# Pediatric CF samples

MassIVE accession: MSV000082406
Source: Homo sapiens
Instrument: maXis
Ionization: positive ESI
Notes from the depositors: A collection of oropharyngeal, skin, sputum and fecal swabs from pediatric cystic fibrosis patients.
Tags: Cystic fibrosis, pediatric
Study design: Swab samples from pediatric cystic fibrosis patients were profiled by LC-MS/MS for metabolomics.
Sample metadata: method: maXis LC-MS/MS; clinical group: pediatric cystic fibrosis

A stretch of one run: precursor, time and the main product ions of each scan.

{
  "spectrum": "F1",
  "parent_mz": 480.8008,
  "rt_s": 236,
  "msms": [[107.0455,1.00],[133.0824,0.60],[133.0607,0.28],[281.1526,0.25],[282.1524,0.22],[283.1681,0.16],[479.2915,0.16],[337.1000,0.15],[299.1638,0.14],[117.0926,0.13],[149.0545,0.12],[187.1111,0.12],[179.1274,0.12],[221.0788,0.12],[362.0308,0.12],[338.1048,0.11],[365.1376,0.11],[305.1494,0.11],[416.0883,0.11],[140.0660,0.11],[150.0578,0.11],[449.1432,0.11]]
}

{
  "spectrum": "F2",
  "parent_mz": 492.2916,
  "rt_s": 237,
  "msms": [[133.0809,1.00],[166.0872,0.35],[107.0464,0.35],[177.1095,0.35],[337.1024,0.28],[283.1709,0.21],[221.1347,0.15],[267.1534,0.15],[89.0535,0.14],[195.1194,0.12],[134.0883,0.11],[185.0748,0.11],[174.0772,0.11],[249.0999,0.11],[120.0763,0.10],[156.0987,0.10],[344.1647,0.10],[281.1520,0.10],[144.0741,0.09],[428.2144,0.09],[146.1048,0.09],[210.1063,0.09]]
}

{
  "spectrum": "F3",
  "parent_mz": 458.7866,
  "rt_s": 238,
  "msms": [[133.0814,1.00],[221.1360,0.45],[177.1109,0.37],[89.0544,0.34],[457.2313,0.27],[337.1015,0.20],[233.0784,0.19],[283.1723,0.19],[301.1553,0.17],[371.0834,0.17],[329.0835,0.15],[290.0984,0.14],[234.0779,0.13],[399.1780,0.13],[344.7117,0.13],[195.1196,0.12],[270.0917,0.12],[175.1041,0.12],[303.1263,0.12],[163.0720,0.12],[263.0743,0.11],[363.0827,0.11]]
}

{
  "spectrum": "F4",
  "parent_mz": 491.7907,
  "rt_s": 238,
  "msms": [[133.0822,1.00],[177.1087,0.85],[89.0552,0.63],[144.0723,0.41],[221.1353,0.31],[124.0789,0.20],[337.6682,0.18],[283.1759,0.17],[181.0443,0.16],[107.0442,0.16],[277.0959,0.15],[409.1797,0.13],[335.9855,0.13],[168.1059,0.12],[259.0959,0.12],[431.1857,0.12],[458.2372,0.12],[265.1656,0.11],[178.1090,0.11],[135.1010,0.11],[287.1367,0.11],[283.1411,0.11]]
}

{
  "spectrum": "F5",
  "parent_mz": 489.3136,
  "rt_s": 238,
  "msms": [[133.0828,1.00],[177.1082,0.68],[283.1705,0.37],[173.0733,0.26],[89.0546,0.21],[159.0988,0.15],[309.1870,0.15],[134.0854,0.15],[268.0881,0.12],[166.0877,0.12],[358.0301,0.10],[181.0466,0.10],[243.1235,0.10],[177.2287,0.10],[317.0395,0.10],[239.1459,0.09],[432.1831,0.09],[124.0768,0.09],[197.0168,0.09],[243.0815,0.09],[366.1399,0.09],[375.1934,0.09]]
}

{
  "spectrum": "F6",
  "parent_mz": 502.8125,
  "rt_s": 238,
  "msms": [[501.2090,1.00],[133.0827,0.18],[177.1096,0.11],[337.1041,0.04],[267.1551,0.03],[283.1752,0.03],[337.6804,0.03],[481.2537,0.03],[233.0792,0.02],[480.2344,0.02],[470.2594,0.02],[144.0781,0.02],[291.1015,0.02],[480.2058,0.02],[279.1095,0.02]]
}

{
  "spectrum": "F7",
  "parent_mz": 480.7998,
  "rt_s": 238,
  "msms": [[107.0436,1.00],[133.0831,0.89],[281.1522,0.59],[177.1103,0.53],[187.1080,0.49],[147.0730,0.31],[108.0484,0.23],[221.1334,0.23],[89.0550,0.22],[155.0988,0.19],[337.1056,0.17],[133.0614,0.14],[149.0531,0.14],[144.0745,0.14],[188.0942,0.13],[168.0966,0.12],[166.0949,0.12],[279.1333,0.11],[479.2308,0.11],[179.1217,0.10],[344.8547,0.10],[240.1333,0.10]]
}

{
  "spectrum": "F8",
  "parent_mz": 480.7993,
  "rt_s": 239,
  "msms": [[133.0818,1.00],[177.1091,0.63],[89.0557,0.28],[107.0445,0.27],[479.2480,0.24],[187.1096,0.16],[283.1712,0.14],[102.0643,0.14],[239.1438,0.14],[87.0394,0.13],[133.0613,0.12],[221.1349,0.11],[178.1129,0.10],[281.1527,0.09],[393.2082,0.08],[162.0931,0.07],[121.0616,0.07],[479.1908,0.07],[131.0640,0.07],[108.0454,0.06],[117.0865,0.06],[124.0788,0.06]]
}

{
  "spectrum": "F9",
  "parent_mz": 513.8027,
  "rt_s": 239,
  "msms": [[133.0818,1.00],[177.1070,0.92],[233.0756,0.48],[283.1721,0.31],[188.0947,0.24],[303.1285,0.23],[239.1487,0.20],[199.1267,0.17],[89.0558,0.16],[221.1332,0.16],[149.0591,0.14],[175.0935,0.14],[177.1902,0.14],[144.0753,0.14],[166.0826,0.13],[206.0921,0.13],[327.0887,0.13],[168.1053,0.12],[243.1457,0.12],[122.0233,0.12],[178.1134,0.12],[511.2255,0.12]]
}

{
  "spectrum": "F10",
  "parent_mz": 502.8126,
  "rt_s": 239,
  "msms": [[501.2091,1.00],[133.0826,0.72],[177.1078,0.53],[233.0748,0.51],[295.1492,0.50],[295.0468,0.43],[313.0565,0.22],[267.0542,0.16],[295.1874,0.13],[301.0960,0.12],[219.1167,0.12],[283.0876,0.11],[283.1708,0.10],[263.1305,0.10],[149.0536,0.10],[330.1589,0.09],[285.0600,0.09],[243.1449,0.09],[397.1370,0.09],[353.2080,0.08],[167.0652,0.08],[319.0947,0.08]]
}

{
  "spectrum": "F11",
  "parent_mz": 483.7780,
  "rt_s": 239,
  "msms": [[133.0811,1.00],[89.0554,0.45],[177.1105,0.32],[283.1916,0.18],[285.0634,0.18],[166.0867,0.16],[188.0909,0.15],[483.7718,0.14],[233.0818,0.11],[178.1125,0.11],[219.1224,0.10],[181.0460,0.10],[233.0600,0.09],[277.1036,0.09],[343.1560,0.08],[185.0785,0.08],[303.1343,0.08],[135.0994,0.08],[187.1699,0.08],[297.1232,0.08],[271.1314,0.08],[221.1338,0.07]]
}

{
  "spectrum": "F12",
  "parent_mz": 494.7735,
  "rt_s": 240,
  "msms": [[494.7688,1.00],[285.0628,0.21],[133.0812,0.19],[303.0293,0.18],[267.0509,0.16],[177.1091,0.13],[319.1046,0.10],[283.1717,0.10],[493.1709,0.10],[491.7597,0.09],[233.0768,0.09],[221.1367,0.09],[89.0553,0.08],[281.1515,0.08],[144.0701,0.07],[305.0266,0.07],[301.0861,0.07],[491.2600,0.07],[285.0192,0.07],[388.1161,0.06],[187.1093,0.06],[134.0853,0.06]]
}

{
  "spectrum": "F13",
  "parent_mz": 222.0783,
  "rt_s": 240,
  "msms": [[199.0414,1.00],[105.0294,0.47],[200.0437,0.36],[181.0320,0.22],[149.0562,0.13],[201.0401,0.12],[163.0208,0.10],[77.0318,0.07],[164.0198,0.05],[173.0137,0.04],[165.0217,0.04],[101.0224,0.04],[189.0368,0.04],[148.0476,0.03],[121.0303,0.03],[150.0600,0.03],[183.0307,0.03],[129.0380,0.03],[147.0478,0.02],[160.9831,0.02],[191.0754,0.02],[207.0435,0.02]]
}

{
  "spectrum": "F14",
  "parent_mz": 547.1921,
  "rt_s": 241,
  "msms": [[337.1026,1.00],[338.1052,0.19],[233.0757,0.12],[181.0461,0.05],[516.2791,0.02],[339.1095,0.02],[182.0483,0.02]]
}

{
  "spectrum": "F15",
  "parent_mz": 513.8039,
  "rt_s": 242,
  "msms": [[233.0745,1.00],[133.0823,0.78],[177.1079,0.53],[283.1744,0.19],[221.1352,0.18],[89.0560,0.16],[230.0660,0.15],[178.1109,0.14],[305.1336,0.14],[234.0776,0.13],[283.0242,0.13],[166.0855,0.12],[134.0839,0.11],[512.2498,0.11],[309.1903,0.11],[232.1266,0.10],[265.1625,0.10],[144.0735,0.09],[300.9945,0.09],[303.1023,0.08],[155.0960,0.08],[195.1177,0.07]]
}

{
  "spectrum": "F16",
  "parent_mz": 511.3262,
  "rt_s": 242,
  "msms": [[233.0763,1.00],[133.0815,0.51],[283.0225,0.28],[177.1092,0.26],[89.0558,0.21],[221.1383,0.15],[298.0277,0.13],[300.9876,0.12],[230.0655,0.12],[327.1966,0.10],[308.0320,0.10],[305.1292,0.09],[283.1687,0.09],[219.1213,0.09],[234.0817,0.09],[316.0332,0.09],[307.0282,0.09],[131.0623,0.08],[299.0709,0.08],[302.9846,0.08],[285.1223,0.08],[317.0365,0.07]]
}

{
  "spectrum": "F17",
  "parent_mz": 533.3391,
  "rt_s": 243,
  "msms": [[133.0818,1.00],[177.1098,0.67],[283.1721,0.26],[221.1366,0.23],[89.0543,0.22],[233.0758,0.18],[166.0867,0.16],[524.8260,0.16],[239.1463,0.14],[188.1003,0.13],[175.0929,0.12],[325.1954,0.09],[309.1876,0.08],[353.2145,0.08],[527.3090,0.08],[131.0667,0.07],[265.1584,0.07],[117.0870,0.07],[155.0931,0.06],[210.1167,0.06],[284.1772,0.06],[134.0865,0.06]]
}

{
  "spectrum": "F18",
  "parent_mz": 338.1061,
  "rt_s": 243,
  "msms": [[215.0210,1.00],[105.0300,0.70],[197.0100,0.51],[178.9983,0.32],[160.9880,0.31],[181.0349,0.26],[267.0493,0.25],[199.0398,0.23],[216.0203,0.22],[285.0593,0.18],[225.0604,0.15],[149.0546,0.15],[286.0651,0.14],[198.0126,0.14],[201.0008,0.13],[106.0312,0.13],[180.0018,0.12],[163.0211,0.11],[219.0092,0.08],[207.0530,0.08],[145.0149,0.08],[203.0195,0.07]]
}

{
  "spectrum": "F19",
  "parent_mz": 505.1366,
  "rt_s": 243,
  "msms": [[285.0628,1.00],[215.0204,0.69],[295.0464,0.67],[267.0507,0.59],[313.0573,0.55],[295.1493,0.23],[197.0087,0.23],[249.0403,0.22],[179.0018,0.22],[286.0636,0.14],[296.1523,0.11],[233.0305,0.10],[233.0799,0.10],[287.0660,0.09],[293.1323,0.09],[314.0602,0.07],[217.0202,0.06],[295.1847,0.05],[297.1266,0.05],[268.0568,0.05],[316.0359,0.05],[163.0258,0.04]]
}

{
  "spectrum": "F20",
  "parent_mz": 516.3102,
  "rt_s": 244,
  "msms": [[133.0821,1.00],[89.0553,0.58],[177.1086,0.52],[305.1306,0.43],[233.0761,0.36],[283.1713,0.34],[124.0778,0.25],[191.1387,0.24],[192.1454,0.20],[297.2180,0.19],[307.1569,0.18],[513.2739,0.17],[221.1324,0.17],[151.0351,0.17],[175.0927,0.17],[122.0247,0.16],[275.1230,0.16],[307.1856,0.16],[87.0380,0.15],[309.1755,0.15],[395.1948,0.15],[178.1123,0.13]]
}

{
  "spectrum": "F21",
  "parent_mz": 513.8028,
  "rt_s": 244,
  "msms": [[233.0742,1.00],[133.0829,0.73],[177.1110,0.40],[305.1393,0.37],[511.1352,0.18],[134.0853,0.16],[175.0968,0.13],[191.1413,0.12],[395.1898,0.11],[283.1692,0.11],[221.1372,0.11],[305.0951,0.10],[127.0344,0.10],[327.1955,0.10],[482.2589,0.10],[151.0377,0.09],[343.1014,0.09],[155.1088,0.09],[303.1239,0.09],[307.1030,0.09],[239.1447,0.09],[457.2638,0.08]]
}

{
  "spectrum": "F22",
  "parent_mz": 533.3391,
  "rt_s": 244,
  "msms": [[133.0818,1.00],[177.1085,0.60],[283.1685,0.30],[221.1341,0.29],[89.0547,0.23],[265.1609,0.14],[210.1170,0.11],[233.0794,0.11],[324.1428,0.10],[188.0999,0.10],[239.1441,0.09],[337.0977,0.08],[199.1199,0.08],[144.0709,0.08],[178.1153,0.08],[90.0597,0.07],[325.1887,0.07],[323.1859,0.07],[323.1411,0.06],[325.1462,0.06],[327.2003,0.06],[124.0771,0.06]]
}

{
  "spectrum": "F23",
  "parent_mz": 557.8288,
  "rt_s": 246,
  "msms": [[133.0823,1.00],[177.1087,0.56],[89.0548,0.39],[221.1345,0.25],[283.1686,0.19],[144.0741,0.12],[166.0841,0.12],[188.1001,0.11],[337.1019,0.10],[175.0929,0.09],[327.1999,0.08],[265.1649,0.08],[219.1203,0.07],[131.0667,0.07],[134.0874,0.07],[155.0960,0.07],[309.1893,0.07],[87.0378,0.06],[365.0196,0.06],[124.0753,0.06],[546.8425,0.06],[178.1104,0.06]]
}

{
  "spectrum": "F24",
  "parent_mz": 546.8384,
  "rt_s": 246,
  "msms": [[337.1023,1.00],[338.1042,0.20],[233.0747,0.10],[133.0826,0.07],[177.1101,0.03],[426.1891,0.03],[339.1059,0.03],[89.0548,0.02],[221.1355,0.02]]
}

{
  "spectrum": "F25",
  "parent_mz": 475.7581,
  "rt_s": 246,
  "msms": [[145.0461,1.00],[133.0815,0.50],[177.1076,0.24],[233.0808,0.20],[297.1620,0.13],[265.1331,0.11],[277.1186,0.11],[221.1332,0.10],[425.2222,0.10],[89.0548,0.09],[267.1515,0.09],[131.0663,0.09],[265.1562,0.09],[298.1649,0.08],[146.0480,0.08],[166.0857,0.06],[312.1337,0.06],[474.2510,0.05],[178.1115,0.05],[299.1663,0.05],[246.0939,0.04],[283.1776,0.04]]
}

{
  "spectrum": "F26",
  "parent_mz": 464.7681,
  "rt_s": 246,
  "msms": [[145.0459,1.00],[133.0808,0.40],[233.0801,0.33],[89.0551,0.26],[146.0497,0.15],[463.1990,0.14],[249.0379,0.14],[329.1938,0.12],[185.1300,0.11],[365.1262,0.11],[177.1074,0.11],[331.1765,0.10],[124.0793,0.10],[185.0863,0.10],[273.0697,0.09],[430.0659,0.09],[257.1825,0.09],[139.0361,0.09],[189.0667,0.09],[146.0930,0.09],[187.0619,0.09],[244.1153,0.09]]
}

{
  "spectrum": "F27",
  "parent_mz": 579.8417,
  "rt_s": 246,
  "msms": [[133.0817,1.00],[177.1095,0.67],[337.1019,0.50],[221.1339,0.31],[89.0546,0.23],[166.0868,0.18],[267.1540,0.17],[338.1067,0.16],[366.1388,0.14],[175.0935,0.13],[155.0945,0.12],[283.1750,0.12],[188.0995,0.11],[421.1503,0.10],[365.1273,0.10],[265.1391,0.10],[210.1149,0.09],[254.1402,0.09],[571.3289,0.08],[276.1492,0.08],[571.8356,0.07],[102.0628,0.07]]
}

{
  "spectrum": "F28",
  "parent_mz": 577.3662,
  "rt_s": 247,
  "msms": [[365.1339,1.00],[133.0825,0.44],[337.1031,0.26],[177.1087,0.25],[366.1384,0.17],[221.1356,0.12],[233.0762,0.10],[327.2005,0.08],[367.1431,0.07],[261.1104,0.07],[89.0549,0.06],[283.1698,0.06],[265.1626,0.06],[338.1078,0.05],[210.1149,0.04],[188.0981,0.04],[577.3632,0.04],[571.8299,0.04],[175.0940,0.04],[239.1484,0.04],[263.1403,0.03],[134.0867,0.03]]
}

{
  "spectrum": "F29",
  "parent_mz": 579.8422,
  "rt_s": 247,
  "msms": [[133.0814,1.00],[177.1091,0.65],[89.0549,0.30],[337.1028,0.25],[221.1355,0.22],[283.1753,0.19],[166.0848,0.19],[144.0737,0.14],[265.1590,0.13],[267.1544,0.12],[175.0945,0.11],[188.0975,0.08],[309.1875,0.07],[366.1368,0.07],[338.1052,0.07],[239.1461,0.07],[199.1228,0.07],[210.1145,0.07],[365.1297,0.06],[155.0967,0.05],[571.3320,0.05],[90.0576,0.05]]
}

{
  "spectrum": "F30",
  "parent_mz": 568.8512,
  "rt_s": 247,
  "msms": [[133.0825,1.00],[177.1088,0.51],[337.1024,0.17],[178.1127,0.13],[567.2939,0.13],[221.1377,0.12],[89.0550,0.11],[155.0932,0.10],[131.0684,0.07],[327.2029,0.07],[144.0717,0.07],[283.1696,0.06],[353.2136,0.06],[471.1748,0.06],[117.0862,0.05],[134.0839,0.05],[239.1487,0.05],[365.1313,0.05],[210.1222,0.05],[265.1600,0.05],[284.1722,0.05],[487.1752,0.05]]
}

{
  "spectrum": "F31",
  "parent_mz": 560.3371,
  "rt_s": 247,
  "msms": [[133.0822,1.00],[177.1081,0.37],[337.1025,0.36],[221.1363,0.15],[131.0687,0.13],[557.8035,0.11],[338.1019,0.11],[89.0528,0.11],[210.1107,0.10],[249.1556,0.10],[87.0386,0.10],[233.0684,0.09],[557.3081,0.09],[283.1721,0.08],[239.1419,0.08],[247.1257,0.08],[186.0755,0.07],[245.1118,0.07],[223.1709,0.07],[364.7025,0.07],[199.1212,0.06],[124.0771,0.06]]
}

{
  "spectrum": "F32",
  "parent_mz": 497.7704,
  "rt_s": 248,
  "msms": [[145.0453,1.00],[133.0818,0.61],[177.1088,0.40],[89.0542,0.17],[233.1020,0.16],[283.1705,0.14],[221.1364,0.12],[277.1269,0.10],[166.0866,0.09],[146.0474,0.08],[102.0645,0.08],[188.0972,0.08],[199.1218,0.07],[144.0741,0.07],[99.0397,0.06],[189.0723,0.06],[365.1777,0.05],[210.1135,0.05],[131.0651,0.04],[254.1444,0.04],[290.1260,0.04],[327.1976,0.04]]
}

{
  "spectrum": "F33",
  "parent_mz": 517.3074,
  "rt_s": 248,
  "msms": [[145.0450,1.00],[133.0822,0.58],[177.1102,0.54],[211.1673,0.52],[221.1361,0.39],[305.1385,0.27],[265.1631,0.24],[283.1702,0.22],[191.1382,0.21],[337.1021,0.19],[210.1151,0.19],[127.0365,0.19],[175.1455,0.17],[89.0551,0.17],[131.0659,0.17],[86.0306,0.16],[233.0990,0.16],[192.1421,0.15],[189.0749,0.14],[268.1152,0.12],[233.0726,0.12],[135.1092,0.12]]
}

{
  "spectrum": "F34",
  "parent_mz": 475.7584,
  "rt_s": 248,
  "msms": [[145.0455,1.00],[133.0817,0.54],[177.1107,0.35],[233.0780,0.31],[234.0845,0.25],[267.1470,0.22],[263.0829,0.19],[265.1359,0.16],[166.0853,0.14],[261.0997,0.14],[465.1311,0.13],[283.1734,0.12],[263.1123,0.11],[267.1217,0.11],[102.0520,0.11],[193.2087,0.11],[218.1911,0.11],[444.0893,0.10],[216.0914,0.10],[404.1055,0.10],[343.2209,0.10],[110.0687,0.10]]
}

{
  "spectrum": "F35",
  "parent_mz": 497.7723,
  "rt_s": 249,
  "msms": [[145.0459,1.00],[133.0812,0.51],[177.1096,0.41],[221.1351,0.23],[283.1731,0.16],[89.0559,0.14],[233.0984,0.13],[450.2352,0.12],[189.0738,0.10],[99.0398,0.08],[337.1017,0.08],[144.0746,0.07],[188.1005,0.07],[246.0915,0.06],[166.0860,0.06],[124.0759,0.06],[146.0460,0.05],[219.1166,0.05],[447.2283,0.05],[190.0736,0.05],[284.1749,0.05],[239.1467,0.04]]
}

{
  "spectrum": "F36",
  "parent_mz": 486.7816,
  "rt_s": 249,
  "msms": [[133.0809,1.00],[145.0457,0.96],[89.0542,0.43],[233.1025,0.42],[177.1137,0.30],[283.1743,0.21],[263.0912,0.17],[234.0827,0.16],[99.0385,0.16],[221.1422,0.15],[233.0746,0.15],[189.0759,0.14],[261.0992,0.14],[217.0906,0.13],[251.1226,0.12],[175.0892,0.12],[152.0693,0.11],[90.0563,0.11],[279.1147,0.10],[309.1839,0.10],[324.1082,0.10],[365.1339,0.10]]
}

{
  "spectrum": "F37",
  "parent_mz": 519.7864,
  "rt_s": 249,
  "msms": [[145.0462,1.00],[133.0812,0.45],[177.1097,0.30],[89.0559,0.17],[283.1696,0.12],[189.0738,0.11],[221.1376,0.10],[277.1299,0.08],[233.1000,0.08],[166.0856,0.07],[211.1694,0.07],[265.1574,0.06],[337.0967,0.06],[133.1030,0.06],[290.1145,0.06],[312.1288,0.05],[199.1243,0.05],[146.0478,0.05],[469.2528,0.05],[233.0756,0.05],[210.1178,0.05],[243.1465,0.04]]
}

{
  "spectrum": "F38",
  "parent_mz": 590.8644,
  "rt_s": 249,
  "msms": [[133.0820,1.00],[177.1087,0.78],[365.1341,0.59],[337.1043,0.42],[89.0545,0.39],[277.1031,0.38],[221.1367,0.36],[239.1445,0.24],[366.1388,0.19],[175.0947,0.19],[199.1220,0.16],[279.1520,0.15],[277.1400,0.14],[278.1147,0.12],[155.0956,0.12],[144.0766,0.11],[178.1173,0.10],[131.0670,0.10],[87.0390,0.10],[243.1492,0.10],[278.1446,0.09],[353.2159,0.08]]
}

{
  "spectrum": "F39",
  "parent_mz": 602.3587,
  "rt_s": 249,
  "msms": [[133.0816,1.00],[177.1083,0.80],[365.1320,0.38],[221.1357,0.28],[166.0849,0.25],[89.0548,0.22],[283.1708,0.22],[144.0736,0.13],[343.1653,0.12],[210.1119,0.11],[131.0655,0.11],[265.1623,0.11],[188.0979,0.10],[232.1257,0.10],[175.0945,0.10],[178.1113,0.09],[593.3385,0.09],[117.0858,0.09],[87.0416,0.09],[287.1411,0.08],[591.3677,0.07],[327.1978,0.07]]
}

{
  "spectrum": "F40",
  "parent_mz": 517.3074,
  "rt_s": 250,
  "msms": [[145.0457,1.00],[133.0818,0.55],[177.1082,0.37],[221.1358,0.22],[233.0982,0.21],[283.1755,0.19],[211.1692,0.19],[89.0547,0.17],[277.1264,0.13],[166.0864,0.09],[144.0725,0.09],[189.0705,0.08],[309.1880,0.06],[135.1143,0.06],[175.0936,0.06],[155.0940,0.06],[193.1556,0.06],[109.0966,0.05],[175.1422,0.05],[137.0922,0.05],[469.2486,0.05],[515.3487,0.05]]
}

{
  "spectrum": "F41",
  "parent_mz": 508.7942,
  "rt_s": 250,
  "msms": [[145.0459,1.00],[133.0819,0.56],[177.1080,0.29],[89.0560,0.21],[99.0395,0.18],[233.0993,0.17],[337.1022,0.12],[277.1305,0.10],[189.0724,0.10],[166.0838,0.09],[102.0642,0.09],[124.0781,0.08],[221.1386,0.08],[144.0805,0.06],[327.1941,0.06],[188.0972,0.06],[347.1749,0.06],[216.0872,0.06],[283.1717,0.05],[219.1194,0.05],[284.1781,0.05],[146.0897,0.05]]
}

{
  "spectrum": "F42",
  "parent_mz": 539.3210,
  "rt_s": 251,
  "msms": [[145.0458,1.00],[133.0810,0.63],[177.1084,0.36],[89.0535,0.20],[233.1031,0.19],[290.1169,0.16],[221.1378,0.15],[283.1760,0.13],[210.1122,0.12],[102.0645,0.12],[491.7639,0.11],[327.1972,0.11],[144.0757,0.10],[130.0572,0.09],[337.1046,0.09],[222.1421,0.08],[537.2280,0.06],[539.3142,0.06],[268.1071,0.06],[146.0475,0.05],[321.1651,0.05],[161.1093,0.05]]
}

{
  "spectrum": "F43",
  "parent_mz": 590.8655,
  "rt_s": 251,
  "msms": [[277.1028,1.00],[365.1317,0.21],[133.0838,0.19],[337.1002,0.18],[177.1086,0.12],[338.1095,0.07],[589.3096,0.07],[279.1500,0.05],[278.1029,0.05],[283.1758,0.04],[251.1282,0.04],[179.1189,0.04],[251.1568,0.04],[337.0633,0.04],[263.0828,0.04],[530.2347,0.04],[249.1463,0.04],[102.0603,0.04],[366.1412,0.03],[113.0532,0.03],[152.0957,0.03],[312.1581,0.03]]
}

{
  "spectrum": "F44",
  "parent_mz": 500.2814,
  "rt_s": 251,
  "msms": [[145.0464,1.00],[133.0820,0.66],[177.1061,0.34],[155.0939,0.31],[343.1646,0.28],[89.0564,0.21],[221.1371,0.18],[239.1471,0.18],[283.1767,0.16],[277.0980,0.14],[337.1496,0.13],[127.0342,0.12],[102.0637,0.10],[233.0754,0.10],[393.0899,0.10],[111.0694,0.10],[292.1178,0.10],[137.0645,0.10],[261.1813,0.09],[313.6762,0.09],[439.0508,0.09],[358.0298,0.09]]
}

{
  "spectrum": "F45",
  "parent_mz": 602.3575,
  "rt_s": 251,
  "msms": [[133.0827,1.00],[365.1355,0.67],[177.1079,0.63],[343.1624,0.40],[221.1393,0.36],[89.0545,0.34],[265.1625,0.30],[337.1033,0.27],[261.1078,0.23],[587.2914,0.19],[283.1750,0.17],[239.1479,0.17],[188.0983,0.13],[178.1132,0.13],[254.1356,0.13],[464.2147,0.13],[467.2359,0.13],[195.1173,0.12],[463.2512,0.12],[134.0858,0.12],[309.1929,0.11],[462.1997,0.10]]
}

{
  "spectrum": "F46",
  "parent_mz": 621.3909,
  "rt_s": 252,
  "msms": [[133.0828,1.00],[277.1018,0.72],[177.1089,0.64],[337.1079,0.28],[221.1382,0.25],[278.1036,0.16],[615.3580,0.14],[89.0547,0.13],[415.2576,0.12],[161.1147,0.10],[365.1272,0.10],[232.1228,0.09],[195.1060,0.08],[309.1895,0.07],[265.1663,0.07],[353.2209,0.07],[144.0688,0.07],[287.1734,0.06],[183.0692,0.06],[320.1408,0.06],[579.8242,0.05],[327.2065,0.05]]
}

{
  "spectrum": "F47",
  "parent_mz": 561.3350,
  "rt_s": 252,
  "msms": [[337.1023,1.00],[145.0455,0.87],[133.0820,0.53],[177.1087,0.46],[338.1076,0.24],[221.1348,0.19],[249.1485,0.15],[146.0478,0.13],[199.1221,0.13],[277.1250,0.11],[233.0973,0.11],[246.0984,0.10],[327.1922,0.09],[239.1464,0.08],[309.1848,0.07],[349.1827,0.07],[265.1601,0.07],[134.0817,0.06],[166.0871,0.06],[195.1222,0.06],[321.1513,0.06],[339.0552,0.06]]
}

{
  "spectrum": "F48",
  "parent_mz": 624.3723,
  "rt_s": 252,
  "msms": [[133.0824,1.00],[221.1342,0.28],[177.1110,0.26],[283.1733,0.26],[89.0545,0.23],[622.0225,0.20],[337.1046,0.16],[166.0855,0.15],[624.3723,0.13],[175.0931,0.11],[365.1429,0.10],[232.1270,0.09],[188.0982,0.09],[390.1264,0.09],[134.0835,0.08],[131.0682,0.08],[239.1506,0.08],[621.1978,0.07],[117.0864,0.07],[311.1472,0.07],[309.1658,0.06],[124.0766,0.06]]
}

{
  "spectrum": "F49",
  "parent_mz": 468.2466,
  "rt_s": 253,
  "msms": [[344.1702,1.00],[285.1571,0.39],[345.1737,0.22],[343.1632,0.16],[286.1615,0.09],[271.1425,0.08],[346.1772,0.05],[212.1279,0.04],[468.2484,0.03],[283.1392,0.03],[225.1364,0.03],[211.1182,0.02],[270.1327,0.02],[284.1478,0.02]]
}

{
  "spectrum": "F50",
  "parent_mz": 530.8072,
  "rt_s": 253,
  "msms": [[145.0453,1.00],[133.0819,0.85],[177.1090,0.37],[221.1322,0.18],[233.0978,0.17],[99.0412,0.16],[283.1692,0.14],[469.1602,0.13],[487.1556,0.12],[175.0963,0.10],[189.0833,0.10],[190.0781,0.10],[145.0842,0.09],[529.2570,0.09],[353.2126,0.08],[102.0735,0.08],[127.0376,0.08],[115.0730,0.08],[470.1495,0.08],[265.1511,0.08],[265.2239,0.07],[319.1629,0.07]]
}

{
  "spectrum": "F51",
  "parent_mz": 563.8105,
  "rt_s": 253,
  "msms": [[145.0459,1.00],[337.1026,0.78],[133.0813,0.64],[177.1081,0.49],[221.1353,0.23],[233.0983,0.22],[89.0546,0.19],[338.1067,0.19],[189.0710,0.16],[283.1704,0.14],[188.1008,0.14],[249.1431,0.14],[144.0714,0.12],[265.1622,0.12],[199.1226,0.11],[155.0956,0.10],[210.1123,0.10],[232.1259,0.10],[277.1248,0.09],[166.0891,0.09],[175.0969,0.08],[196.0807,0.07]]
}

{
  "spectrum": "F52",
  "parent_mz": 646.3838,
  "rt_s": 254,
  "msms": [[337.0995,1.00],[149.0562,0.92],[133.0825,0.66],[177.1079,0.65],[89.0552,0.29],[283.1730,0.27],[239.1425,0.18],[221.1344,0.17],[315.1203,0.16],[265.1594,0.15],[117.0849,0.14],[210.1091,0.13],[131.0654,0.12],[353.2105,0.10],[309.1819,0.10],[134.0892,0.09],[243.1176,0.09],[298.1683,0.09],[176.0948,0.08],[644.4094,0.08],[439.3339,0.08],[626.3188,0.08]]
}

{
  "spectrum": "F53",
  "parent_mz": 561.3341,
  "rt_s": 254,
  "msms": [[145.0456,1.00],[133.0816,0.69],[177.1090,0.51],[337.1017,0.34],[89.0546,0.26],[221.1328,0.22],[233.0998,0.21],[166.0850,0.19],[277.1263,0.17],[283.1744,0.15],[321.1558,0.09],[146.0502,0.09],[338.1042,0.09],[265.1637,0.08],[155.0949,0.08],[188.0992,0.08],[199.1225,0.08],[353.2157,0.07],[189.0754,0.07],[327.1958,0.07],[232.1273,0.07],[175.0923,0.06]]
}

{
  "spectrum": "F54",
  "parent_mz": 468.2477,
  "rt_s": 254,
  "msms": [[344.1706,1.00],[285.1577,0.28],[345.1744,0.21],[343.1636,0.20],[286.1599,0.06],[271.1411,0.04],[225.1341,0.03],[283.1397,0.03],[212.1286,0.03],[346.1788,0.03],[468.2464,0.03],[270.1333,0.02]]
}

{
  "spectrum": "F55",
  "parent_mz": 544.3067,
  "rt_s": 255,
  "msms": [[337.1020,1.00],[145.0446,0.15],[133.0822,0.11],[338.1060,0.11],[177.1078,0.10],[233.0739,0.08],[283.1736,0.03],[199.1245,0.03],[221.1362,0.03],[178.1108,0.03],[89.0533,0.02]]
}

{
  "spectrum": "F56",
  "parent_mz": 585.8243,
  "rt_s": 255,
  "msms": [[145.0459,1.00],[133.0816,0.63],[177.1094,0.39],[166.0849,0.17],[221.1349,0.16],[283.1735,0.13],[233.0981,0.13],[144.0739,0.10],[337.1032,0.09],[89.0553,0.08],[134.0854,0.08],[277.1253,0.08],[131.0650,0.08],[189.0697,0.07],[265.1594,0.07],[334.1387,0.06],[188.0955,0.06],[327.2016,0.06],[282.1299,0.05],[321.1483,0.05],[254.1391,0.05],[124.0753,0.05]]
}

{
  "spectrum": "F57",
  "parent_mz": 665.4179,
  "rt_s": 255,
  "msms": [[177.1092,1.00],[133.0820,0.60],[337.0996,0.45],[221.1333,0.33],[349.1939,0.29],[659.3766,0.25],[283.1658,0.24],[353.0675,0.18],[188.0984,0.17],[354.0825,0.17],[351.1158,0.14],[327.1974,0.13],[355.2367,0.13],[351.1407,0.13],[457.1404,0.12],[350.2036,0.12],[656.9075,0.12],[365.1351,0.12],[89.0546,0.12],[232.1252,0.10],[654.6984,0.10],[254.1326,0.10]]
}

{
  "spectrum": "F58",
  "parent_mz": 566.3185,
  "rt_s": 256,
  "msms": [[145.0455,1.00],[133.0818,0.70],[177.1087,0.41],[337.1014,0.26],[89.0538,0.14],[99.0376,0.10],[221.1373,0.10],[251.1580,0.09],[283.1745,0.09],[134.0869,0.09],[178.1132,0.08],[277.1285,0.08],[233.0995,0.07],[189.0739,0.07],[146.0457,0.06],[80.0521,0.06],[142.0900,0.06],[155.1003,0.06],[250.1458,0.06],[251.1284,0.06],[117.0873,0.05],[365.1259,0.05]]
}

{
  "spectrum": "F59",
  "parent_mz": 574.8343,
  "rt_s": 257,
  "msms": [[365.1361,1.00],[366.1349,0.25],[145.0443,0.23],[337.1024,0.23],[133.0839,0.16],[177.1076,0.10],[261.1087,0.09],[233.0788,0.06],[277.1242,0.05],[233.0958,0.05],[199.1226,0.05],[338.1038,0.05],[89.0547,0.03],[365.1915,0.03],[134.0856,0.03],[189.0753,0.03],[221.1381,0.02],[263.1219,0.02],[283.1714,0.02]]
}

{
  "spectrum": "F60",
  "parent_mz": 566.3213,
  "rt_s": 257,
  "msms": [[337.1064,1.00],[338.1065,0.38],[177.1086,0.34],[133.0826,0.33],[145.0498,0.29],[249.1495,0.22],[117.0876,0.15],[189.0726,0.14],[87.0397,0.13],[365.1349,0.13],[102.0636,0.13],[239.1486,0.12],[561.9604,0.12],[564.3791,0.12],[339.1531,0.12],[470.3682,0.11],[339.1163,0.11],[320.0250,0.10],[205.1039,0.10],[532.5768,0.10],[241.0888,0.09],[335.0659,0.09]]
}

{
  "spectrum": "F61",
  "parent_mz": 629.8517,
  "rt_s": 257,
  "msms": [[145.0452,1.00],[133.0820,0.68],[177.1102,0.40],[629.8454,0.23],[189.0726,0.22],[188.1001,0.21],[277.1260,0.20],[210.1143,0.20],[233.0986,0.17],[166.0876,0.17],[365.1357,0.17],[89.0545,0.15],[337.1027,0.13],[221.1382,0.12],[146.0518,0.11],[219.1204,0.11],[283.1692,0.10],[134.0860,0.09],[265.1608,0.09],[268.1060,0.09],[327.1958,0.09],[282.1307,0.08]]
}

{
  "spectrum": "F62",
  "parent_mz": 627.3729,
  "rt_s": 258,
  "msms": [[145.0449,1.00],[133.0822,0.60],[177.1099,0.45],[221.1346,0.29],[233.1006,0.17],[277.1273,0.16],[337.1021,0.15],[166.0865,0.11],[189.0755,0.10],[175.0937,0.09],[134.0839,0.08],[276.1488,0.08],[99.0390,0.07],[283.1727,0.07],[627.3701,0.07],[144.0724,0.07],[338.1109,0.06],[327.1985,0.06],[232.1291,0.05],[90.0624,0.05],[245.1351,0.05],[89.0563,0.05]]
}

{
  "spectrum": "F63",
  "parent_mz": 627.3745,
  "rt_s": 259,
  "msms": [[145.0460,1.00],[133.0825,0.59],[177.1088,0.58],[221.1348,0.31],[233.1006,0.24],[277.1234,0.20],[166.0862,0.20],[155.0929,0.16],[189.0736,0.14],[89.0556,0.14],[337.1009,0.14],[627.3762,0.14],[144.0732,0.14],[175.0947,0.12],[232.1260,0.11],[265.1624,0.10],[321.1519,0.10],[131.0660,0.10],[327.1996,0.09],[188.1005,0.09],[365.1314,0.08],[199.1219,0.08]]
}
